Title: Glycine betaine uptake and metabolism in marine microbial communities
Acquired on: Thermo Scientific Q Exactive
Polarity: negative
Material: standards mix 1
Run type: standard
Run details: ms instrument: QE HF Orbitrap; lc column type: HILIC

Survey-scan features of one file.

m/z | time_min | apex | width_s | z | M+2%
120.0557 | 1.47 | 1.2e6 | 4 | - | -
118.0401 | 1.47 | 1.1e6 | 5 | - | -
121.0509 | 1.47 | 1.0e6 | 4 | - | -
171.0669 | 1.47 | 9.8e5 | 4 | - | -
105.0447 | 1.47 | 9.3e5 | 5 | - | -
117.9277 | 1.47 | 9.2e5 | 59 | - | -
61.0004 | 1.58 | 1.5e6 | 34 | - | -
60.9879 | 1.69 | 6.2e6 | 19 | - | -
60.0080 | 1.77 | 1.8e6 | 15 | - | -
60.9831 | 1.77 | 1.3e6 | 11 | - | -
106.0400 | 1.81 | 5.2e6 | 4 | 1 | -
83.0239 | 1.81 | 2.0e6 | 4 | - | -
107.0352 | 1.81 | 1.4e6 | 4 | - | -
109.0397 | 1.81 | 1.2e6 | 4 | - | -
60.9958 | 1.91 | 6.9e6 | 8 | - | -
60.9831 | 1.91 | 1.5e6 | 14 | - | -
166.0536 | 1.91 | 7.8e5 | 132 | - | -
149.0269 | 1.92 | 4.5e6 | 8 | 1 | 5
193.0900 | 1.95 | 1.2e6 | 6 | - | -
61.9871 | 1.99 | 2.4e6 | 93 | - | -
293.1762 | 1.99 | 9.6e5 | 8 | - | -
61.0006 | 2.02 | 1.5e6 | 34 | - | -
61.9960 | 2.06 | 1.0e6 | 550 | - | -
60.9879 | 2.11 | 6.7e6 | 44 | - | -
171.1384 | 2.13 | 1.4e6 | 11 | 1 | -
60.9832 | 2.16 | 1.5e6 | 11 | - | -
258.1502 | 2.17 | 2.7e6 | 9 | 1 | -
157.1226 | 2.21 | 9.1e6 | 7 | 1 | -
106.0400 | 2.22 | 8.8e6 | 4 | - | -
83.0239 | 2.22 | 2.3e6 | 4 | - | -
107.0352 | 2.22 | 2.2e6 | 4 | - | -
109.0397 | 2.22 | 1.6e6 | 4 | - | -
132.0557 | 2.22 | 1.2e6 | 4 | - | -
91.0291 | 2.22 | 1.2e6 | 4 | - | -
145.0511 | 2.22 | 1.0e6 | 5 | - | -
282.0563 | 2.27 | 2.0e6 | 9 | - | -
112.9845 | 2.30 | 1.2e7 | 7 | 1 | -
68.9945 | 2.30 | 1.7e6 | 6 | - | -
281.0526 | 2.32 | 2.0e7 | 9 | - | -
149.0269 | 2.32 | 4.7e6 | 9 | - | -
143.1069 | 2.32 | 4.3e6 | 7 | 1 | -
207.0119 | 2.32 | 2.3e6 | 10 | 1 | -
283.0485 | 2.32 | 1.8e6 | 9 | 1 | -
380.9781 | 2.32 | 1.2e6 | 9 | - | -
60.9830 | 2.33 | 1.4e6 | 9 | - | -
283.2645 | 2.43 | 1.1e6 | 416 | - | -
137.0235 | 2.49 | 3.6e7 | 8 | 1 | 1
93.0335 | 2.49 | 1.2e7 | 8 | 1 | -
60.0080 | 2.49 | 2.3e6 | 64 | - | -
129.0911 | 2.49 | 2.0e6 | 7 | 1 | -
60.9831 | 2.49 | 1.3e6 | 13 | - | -
246.1137 | 2.52 | 5.6e6 | 7 | 1 | -
135.9442 | 2.52 | 2.2e6 | 112 | - | -
107.0352 | 2.52 | 1.3e6 | 5 | - | -
60.9831 | 2.60 | 1.5e6 | 15 | - | -
109.0397 | 2.64 | 8.1e5 | 20 | - | -
171.0479 | 2.66 | 1.3e7 | 4 | 1 | 4
205.0359 | 2.66 | 9.0e6 | 4 | 1 | 8
127.0577 | 2.66 | 2.1e6 | 4 | - | -
134.0060 | 2.66 | 1.0e6 | 5 | - | -
115.0754 | 2.67 | 1.3e7 | 4 | 1 | -
91.0209 | 2.67 | 1.3e7 | 4 | 1 | -
147.0113 | 2.67 | 1.0e7 | 4 | 1 | -
99.0077 | 2.67 | 8.2e6 | 4 | - | -
178.0538 | 2.67 | 2.0e6 | 4 | - | -
451.3296 | 2.67 | 1.8e6 | 4 | 1 | -
61.0005 | 2.67 | 1.6e6 | 33 | - | -
74.9896 | 2.67 | 1.1e6 | 4 | - | -
514.3249 | 2.67 | 8.3e5 | 4 | - | -
569.2653 | 2.67 | 8.0e5 | 4 | 1 | -
225.1607 | 2.69 | 1.5e7 | 5 | 1 | -
131.0704 | 2.69 | 1.4e6 | 4 | - | -
237.1245 | 2.69 | 1.2e6 | 5 | 1 | -
135.0442 | 2.69 | 1.1e6 | 4 | - | -
173.1176 | 2.69 | 7.9e5 | 4 | - | -
106.0400 | 2.82 | 4.0e6 | 12 | - | -
107.0352 | 2.82 | 1.2e6 | 6 | - | -
60.9831 | 2.87 | 1.4e6 | 18 | - | -
75.0076 | 2.89 | 2.1e6 | 29 | - | -
60.9829 | 2.89 | 1.2e6 | 6 | - | -
60.9880 | 2.90 | 6.6e6 | 13 | - | -
149.0269 | 2.92 | 5.0e6 | 45 | - | -
114.9352 | 2.93 | 8.7e5 | 97 | - | -
75.0076 | 2.96 | 2.3e6 | 355 | - | -
337.9065 | 2.96 | 1.2e6 | 299 | - | -
60.0080 | 2.98 | 2.3e6 | 12 | - | -
107.0352 | 3.01 | 1.5e6 | 5 | - | -
61.0011 | 3.01 | 1.4e6 | 4 | - | -
132.0558 | 3.01 | 9.3e5 | 6 | - | -
61.0006 | 3.06 | 1.6e6 | 52 | - | -
60.9831 | 3.09 | 1.4e6 | 12 | - | -
60.0080 | 3.13 | 2.1e6 | 10 | - | -
60.9819 | 3.13 | 1.2e6 | 6 | - | -
60.9880 | 3.26 | 6.5e6 | 11 | - | -
241.0830 | 3.30 | 1.9e6 | 29 | - | -
60.9828 | 3.32 | 1.2e6 | 7 | - | -
125.0346 | 3.34 | 6.4e6 | 31 | - | -
60.0080 | 3.51 | 2.3e6 | 63 | - | -
60.9833 | 3.57 | 1.5e6 | 18 | - | -
106.0399 | 3.66 | 4.7e6 | 8 | - | -
